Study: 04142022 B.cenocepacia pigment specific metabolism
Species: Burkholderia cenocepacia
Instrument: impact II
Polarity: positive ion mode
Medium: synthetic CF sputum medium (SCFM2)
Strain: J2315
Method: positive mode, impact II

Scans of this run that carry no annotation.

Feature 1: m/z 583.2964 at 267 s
104.070 5
111.043 4
128.070 6
129.054 4
159.113 17
172.097 5
187.108 6
214.107 4
232.118 100
233.121 11
352.186 6

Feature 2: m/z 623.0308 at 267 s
125.991 10
229.924 7
269.936 9
289.944 16
290.928 9
309.952 7
331.953 23
333.951 9
347.108 8
351.961 15
353.957 9
393.971 36
413.977 22
415.973 14
455.987 27
475.995 25
477.989 37
540.006 68
541.007 9
558.015 26
623.032 100

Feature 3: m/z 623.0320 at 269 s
269.937 15
289.943 15
290.928 16
291.939 9
309.952 8
311.947 8
329.958 12
331.954 26
347.107 14
351.960 19
353.957 9
373.963 8
393.972 40
413.977 21
415.973 22
455.986 28
475.994 27
477.990 46
540.006 78
541.012 10
558.017 32
623.029 100

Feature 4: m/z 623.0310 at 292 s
125.991 13
269.936 13
289.944 15
291.939 11
329.958 14
331.952 27
333.948 9
347.108 15
351.959 17
393.971 38
413.977 23
415.973 27
455.987 28
475.993 32
477.992 45
540.007 89
558.016 28
623.032 100

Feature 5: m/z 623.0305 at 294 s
125.991 9
269.936 7
289.944 19
290.929 13
331.953 24
333.952 10
351.960 20
353.955 9
393.971 34
413.976 24
415.973 15
455.987 30
457.983 8
475.992 31
477.991 39
540.007 71
541.007 10
558.016 28
623.031 100

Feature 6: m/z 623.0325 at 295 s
125.992 10
269.936 14
289.943 17
290.927 7
291.938 12
311.945 8
331.954 21
351.961 18
353.956 12
391.974 8
393.970 46
413.977 23
415.973 21
455.989 27
475.994 28
477.989 40
540.007 76
558.017 26
623.031 100

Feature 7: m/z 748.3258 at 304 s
102.055 4
128.107 16
153.065 16
166.050 7
181.061 8
184.061 7
196.109 34
208.109 7
209.092 30
222.124 9
224.103 6
226.119 64
227.122 8
236.103 4
237.088 8
254.114 20
255.098 22
280.166 16
308.161 13
431.207 4
449.214 17
748.324 100

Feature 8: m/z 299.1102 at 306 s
84.080 5
135.081 5
195.062 5
213.075 7
297.168 13
299.110 100

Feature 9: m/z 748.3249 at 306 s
102.054 5
128.107 12
153.065 14
166.050 9
181.061 6
184.060 4
196.108 26
208.107 6
209.092 29
222.123 8
224.103 6
226.118 56
227.120 6
236.103 5
237.088 8
254.113 19
255.097 18
272.124 5
280.165 14
308.160 14
449.214 15
748.324 100

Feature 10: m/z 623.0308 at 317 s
125.992 10
269.936 13
287.948 7
289.945 17
290.928 9
291.941 13
309.953 8
329.958 9
331.952 23
333.948 9
351.961 16
353.953 8
393.970 36
413.978 27
415.972 22
455.989 30
475.994 29
477.989 40
540.008 75
558.018 28
623.032 100

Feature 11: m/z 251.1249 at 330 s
202.049 3
251.125 100

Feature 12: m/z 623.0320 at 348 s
125.991 12
269.937 12
274.934 9
287.945 8
289.943 16
291.938 9
331.954 22
351.961 15
393.969 33
413.977 20
415.972 23
455.987 24
457.983 10
475.993 28
477.990 28
540.007 74
558.015 25
623.031 100

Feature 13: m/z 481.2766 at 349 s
251.126 100
252.129 17
253.141 29

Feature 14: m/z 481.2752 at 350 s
251.125 100
252.129 16
253.141 45

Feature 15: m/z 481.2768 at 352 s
251.126 100
252.129 14
253.141 54
254.144 3

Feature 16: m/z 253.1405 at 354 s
251.125 16
253.141 100

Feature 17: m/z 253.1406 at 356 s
251.126 15
253.141 100

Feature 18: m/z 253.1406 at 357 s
251.125 13
253.141 100

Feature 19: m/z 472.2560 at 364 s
89.059 13
120.081 5
133.085 15
472.255 100

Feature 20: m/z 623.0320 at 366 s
269.937 14
289.942 17
290.926 9
291.941 9
331.954 18
351.962 19
353.957 9
373.966 13
393.970 33
413.978 23
415.974 18
455.987 30
457.984 10
475.995 33
477.991 40
540.006 74
541.007 10
558.017 27
623.031 100

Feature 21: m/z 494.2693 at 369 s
89.058 8
133.085 5
494.269 100

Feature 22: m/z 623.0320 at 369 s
186.964 7
269.936 16
287.947 8
289.945 14
290.926 8
291.939 12
311.948 8
331.954 26
351.960 16
373.965 8
393.971 34
413.978 19
415.974 17
455.986 31
475.995 28
477.990 44
540.006 71
541.008 11
558.017 28
623.031 100

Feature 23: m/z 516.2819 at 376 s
89.059 7
112.110 5
133.086 5
516.282 100

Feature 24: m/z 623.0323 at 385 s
125.991 9
186.963 8
269.937 10
287.949 9
289.945 15
290.928 10
331.953 20
351.960 16
393.971 32
413.975 23
415.972 18
455.988 23
457.983 8
475.993 27
477.989 39
540.005 67
558.017 23
623.031 100

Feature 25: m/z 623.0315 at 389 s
86.059 8
125.991 17
269.939 12
287.948 13
289.943 14
290.928 9
291.939 8
331.956 25
351.958 15
353.957 11
373.963 11
393.970 33
413.975 23
415.973 20
455.988 29
475.994 26
477.989 38
540.005 70
558.016 23
623.031 100

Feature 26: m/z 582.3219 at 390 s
86.096 5
263.140 8
582.321 100

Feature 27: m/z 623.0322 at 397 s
125.992 11
267.942 8
289.944 18
290.926 13
291.940 11
331.955 27
351.960 12
373.965 9
393.970 42
413.978 21
415.972 14
455.987 26
475.994 23
477.989 33
540.007 69
541.007 10
558.018 28
623.031 100

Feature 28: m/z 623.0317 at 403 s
89.060 11
125.991 10
133.084 9
269.936 13
289.944 16
290.927 14
291.940 11
331.953 30
351.961 18
393.971 45
413.977 20
415.973 28
455.989 26
475.996 29
477.988 45
540.006 78
558.016 34
623.031 100

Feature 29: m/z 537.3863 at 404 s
234.146 32
279.157 9
325.198 6
326.230 100
327.234 17
349.209 16
363.226 5

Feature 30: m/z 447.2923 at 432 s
137.046 39
155.070 5
447.293 100
